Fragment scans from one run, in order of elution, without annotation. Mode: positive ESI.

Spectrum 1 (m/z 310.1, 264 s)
103.8:542 104.5:27 128.9:108 131.4:28 146.7:46 147.6:23 172.3:19 181.1:59 188.0:20 200.8:40 226.0:34 228.9:74 235.9:111 244.3:572 245.1:214 252.6:19 263.6:26 277.5:73 282.2:19 286.1:999 287.2:19 287.8:26 289.0:57 292.1:19 293.4:85 300.4:149 301.6:158 310.1:98

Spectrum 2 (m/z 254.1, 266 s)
193.4:11 194.0:817 195.0:999 196.0:20 211.9:46 219.9:66 234.8:12 237.0:582 238.0:35 254.0:85

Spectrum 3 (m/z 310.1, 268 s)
102.9:87 103.8:999 104.8:105 126.8:30 128.8:40 140.4:28 146.7:81 170.6:61 173.1:94 181.1:342 184.8:38 198.6:115 200.7:135 205.0:43 226.0:156 228.7:434 237.9:27 243.6:140 244.5:832 256.7:43 261.7:54 262.6:35 286.2:843 286.9:31 287.5:154 300.2:86 301.7:306 302.6:70

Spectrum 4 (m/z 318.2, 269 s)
128.9:67 146.9:17 152.9:16 181.2:27 199.4:13 213.4:14 226.3:25 244.0:169 244.8:82 250.6:67 254.3:30 254.9:386 255.8:45 263.5:544 264.1:77 264.8:20 277.2:135 282.8:132 283.9:58 286.1:999 287.3:27 289.5:19 291.5:17 299.1:19 300.6:220 301.4:13 308.0:34 309.5:215

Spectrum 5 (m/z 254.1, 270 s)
194.0:801 195.0:999 196.1:43 209.0:13 212.0:99 220.0:46 237.0:811 238.0:20 254.0:142

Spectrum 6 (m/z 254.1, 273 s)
194.0:650 195.0:999 196.0:43 211.9:60 220.0:46 237.0:669 238.0:19 254.0:97

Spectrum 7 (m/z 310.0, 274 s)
100.7:33 101.7:22 103.8:660 129.0:21 130.0:30 146.0:101 146.8:91 170.9:23 173.6:38 181.0:108 192.9:55 198.8:65 200.8:116 226.0:66 228.8:216 237.3:95 244.0:169 244.7:671 264.0:80 276.2:36 277.2:43 281.6:23 283.2:32 286.1:944 287.0:71 291.0:31 301.7:999 310.1:102

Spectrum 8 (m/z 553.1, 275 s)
184.0:13 196.8:16 210.8:67 211.9:72 225.9:23 226.9:33 228.8:52 244.0:999 265.9:30 266.9:64 287.6:21 307.1:25 307.8:49 309.0:39 310.1:63 325.1:423 326.0:114 342.9:559 393.8:16 407.1:62 421.9:37 423.0:44 440.0:217 507.3:16 518.1:27 531.7:20 535.2:60 536.1:122

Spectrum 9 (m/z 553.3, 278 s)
194.7:22 210.9:35 211.8:36 225.9:28 227.0:56 229.0:42 243.3:52 244.0:999 244.9:30 265.9:18 266.8:33 308.2:78 309.0:31 310.0:61 325.1:468 325.9:207 343.0:571 377.0:28 379.0:34 406.9:90 422.1:75 440.0:258 456.8:21 487.1:21 513.0:19 517.7:18 535.1:68 536.1:191

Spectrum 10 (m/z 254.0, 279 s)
193.4:24 194.0:762 195.0:999 196.0:17 211.9:78 220.1:56 237.0:614 254.0:25

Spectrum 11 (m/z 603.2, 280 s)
196.7:25 226.0:12 227.0:16 232.9:41 244.0:652 260.8:171 293.9:18 360.0:201 390.1:44 406.4:15 407.0:999 429.1:25 456.8:65 486.1:13 486.8:23 504.0:156 514.1:21 534.0:12 556.8:10 558.3:16 585.1:66 586.1:153 594.3:21 603.2:22

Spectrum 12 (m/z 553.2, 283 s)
183.9:28 196.3:20 210.9:38 211.6:30 225.8:18 226.8:29 228.9:33 243.9:999 266.9:72 307.5:36 309.1:84 309.9:70 324.9:360 325.9:253 342.9:634 343.9:35 353.8:25 376.9:18 405.0:40 407.0:72 421.7:30 422.9:19 438.3:23 440.0:319 518.0:31 535.2:65 536.1:147 553.4:38

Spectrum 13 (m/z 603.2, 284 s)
196.8:32 200.8:11 226.8:28 233.0:32 243.9:618 260.8:121 273.3:23 342.1:14 358.0:23 360.0:148 390.1:29 407.0:999 455.0:19 457.0:134 474.2:21 495.7:11 501.1:15 503.9:218 516.1:12 534.9:34 546.4:22 572.0:18 585.1:58 586.2:105 590.1:12

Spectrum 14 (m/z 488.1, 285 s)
146.9:46 155.7:20 194.9:10 216.8:112 225.9:24 227.0:39 244.0:679 244.8:511 258.4:18 277.1:19 324.2:28 340.3:17 341.0:999 342.0:122 358.0:14 359.0:13 365.6:14 368.5:10 391.0:30 418.4:21 419.5:32 440.7:15 442.2:15 444.3:15 453.1:20 458.2:23 470.0:97 470.9:53

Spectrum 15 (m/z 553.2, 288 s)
166.9:11 196.8:13 210.9:81 211.7:35 225.9:12 226.9:35 229.0:21 243.9:999 266.2:16 266.9:72 307.1:67 307.8:11 309.1:50 310.0:39 325.0:316 325.9:151 343.0:597 379.1:19 407.1:49 422.3:25 425.2:13 440.1:307 487.9:19 518.2:18 529.4:11 535.3:66 536.2:84 553.0:41

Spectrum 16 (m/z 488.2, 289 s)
146.8:90 216.9:89 226.7:40 243.2:12 243.9:684 244.8:572 292.0:16 341.0:999 341.9:140 363.6:13 369.1:13 383.3:11 392.6:14 402.0:10 419.4:35 420.1:12 422.9:11 439.8:11 442.1:17 443.8:12 469.1:16 470.2:81 471.0:34

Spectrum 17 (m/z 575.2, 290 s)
215.8:71 225.7:154 244.9:130 313.0:100 331.0:864 341.9:50 347.1:79 348.0:67 401.1:52 410.2:60 428.1:999 429.1:201 430.2:50 442.1:82 447.2:316 448.2:95 453.1:50 461.6:52 462.2:611 463.3:166 470.1:589 530.2:140 531.4:73 539.3:51 557.2:375 558.2:911 559.3:246 575.3:996

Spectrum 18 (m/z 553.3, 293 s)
194.8:15 196.7:25 210.9:61 211.9:83 225.9:17 227.0:40 228.9:44 238.9:18 244.0:999 266.1:20 266.8:41 306.9:36 308.0:42 309.1:98 310.2:52 324.3:17 325.0:447 326.0:287 343.0:648 378.8:25 405.1:16 407.1:52 422.1:73 423.0:31 440.0:257 506.8:21 535.2:99 536.1:73

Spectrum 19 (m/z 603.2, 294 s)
196.7:28 227.0:15 232.8:24 243.2:18 243.9:555 260.8:160 358.0:18 359.9:133 406.5:69 407.1:999 416.8:21 457.1:52 465.4:15 475.3:11 487.1:26 488.0:13 504.0:192 568.0:11 574.3:24 585.2:27 586.3:116

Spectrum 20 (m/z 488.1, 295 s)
146.8:80 194.6:20 216.8:145 226.9:17 244.0:587 244.9:467 341.0:999 342.0:99 360.0:12 372.9:18 400.9:11 419.9:23 424.7:13 441.9:24 458.3:21 465.1:15 470.0:54 471.1:48

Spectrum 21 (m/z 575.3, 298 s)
226.0:123 244.9:151 313.2:64 319.2:35 331.0:649 332.0:38 342.0:32 347.1:89 348.1:159 365.0:45 428.2:638 429.1:182 430.0:63 442.1:90 447.1:347 448.1:101 462.2:722 463.2:168 470.1:298 471.0:77 516.5:30 530.3:217 531.2:56 539.5:50 557.2:254 558.2:999 559.2:275 575.3:879

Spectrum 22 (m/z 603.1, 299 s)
196.7:21 226.9:18 232.7:29 244.0:696 260.8:108 281.9:16 287.1:16 341.9:29 358.1:20 360.0:162 378.9:13 390.0:30 407.0:999 429.0:38 457.2:95 474.0:13 474.9:11 504.1:158 568.1:15 585.2:71 586.0:105 594.0:11

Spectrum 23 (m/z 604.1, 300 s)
196.7:48 215.4:14 226.9:32 232.8:28 243.9:605 245.0:69 260.7:86 261.7:24 326.0:80 360.0:152 372.1:15 389.3:21 390.0:35 407.0:999 408.0:189 428.8:15 441.1:53 457.2:94 461.1:78 471.1:24 475.2:50 489.1:568 504.1:66 505.1:30 507.1:21 585.2:30 586.1:128 587.1:21

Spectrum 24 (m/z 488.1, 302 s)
146.8:90 194.9:13 216.8:149 227.0:17 244.0:893 244.9:510 315.8:18 341.0:999 342.0:136 359.8:20 438.0:10 440.7:11 442.1:22 457.5:23 461.0:13 470.0:111 471.0:32

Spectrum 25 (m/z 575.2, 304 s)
216.9:45 225.9:151 233.9:37 244.8:188 313.0:85 331.0:688 331.9:51 347.0:109 348.0:89 365.0:40 410.2:48 428.1:818 429.1:155 431.8:40 442.0:62 447.2:348 448.2:72 462.1:594 463.2:191 470.0:416 471.1:45 530.3:199 531.3:132 539.1:69 557.1:242 558.3:999 559.2:233 575.2:980

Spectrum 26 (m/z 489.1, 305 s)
146.8:78 169.0:22 183.0:26 210.9:77 216.8:108 217.6:16 226.8:65 232.9:20 244.0:999 244.9:397 245.9:112 254.4:19 260.9:47 261.9:20 278.9:218 324.9:19 340.2:19 341.0:728 342.0:225 342.9:24 346.1:26 355.9:13 373.9:479 376.0:125 461.0:25 470.2:84 471.2:46 489.4:16

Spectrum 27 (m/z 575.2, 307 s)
179.2:37 225.9:113 233.7:33 244.8:208 313.0:121 331.0:732 332.1:112 347.1:56 358.7:49 365.1:38 410.9:39 428.1:874 429.1:315 442.1:40 447.2:345 448.2:154 455.0:39 462.2:695 463.1:176 470.1:358 471.1:50 530.4:247 531.2:125 556.1:73 557.1:268 558.2:999 559.2:298 575.3:941

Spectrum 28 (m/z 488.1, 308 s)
146.9:73 216.8:129 226.9:24 228.9:11 244.0:741 244.9:562 250.2:13 323.1:14 324.0:19 333.9:13 340.4:23 341.0:999 341.9:88 372.0:13 375.1:12 389.1:18 406.0:20 407.5:14 442.1:12 443.1:17 469.1:11 470.1:149 471.0:73 485.6:11

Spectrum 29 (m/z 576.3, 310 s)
198.8:31 225.8:125 244.9:115 312.9:77 314.1:42 331.0:999 332.0:135 341.5:52 347.0:36 365.1:29 428.1:431 429.1:146 445.7:33 448.3:42 449.0:32 453.1:35 462.3:128 463.2:79 470.1:422 471.1:70 488.2:47 531.1:44 557.2:299 558.2:170 559.2:247 560.0:52 574.4:75 576.3:174

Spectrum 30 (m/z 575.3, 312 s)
216.8:135 225.9:148 244.8:186 265.9:63 313.1:108 330.3:93 331.0:690 332.0:47 347.1:82 348.1:96 365.0:45 428.1:764 429.1:180 442.1:85 447.2:225 448.3:61 453.0:44 462.2:594 463.2:98 470.1:324 471.3:45 488.1:56 530.2:166 531.2:119 557.2:335 558.2:999 559.2:166 575.3:818

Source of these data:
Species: Pseudomonas aeruginosa
Instrument: LCQ Advantage
Strain: PA14
Treatment: taurolithocholic acid (TLCA)
Data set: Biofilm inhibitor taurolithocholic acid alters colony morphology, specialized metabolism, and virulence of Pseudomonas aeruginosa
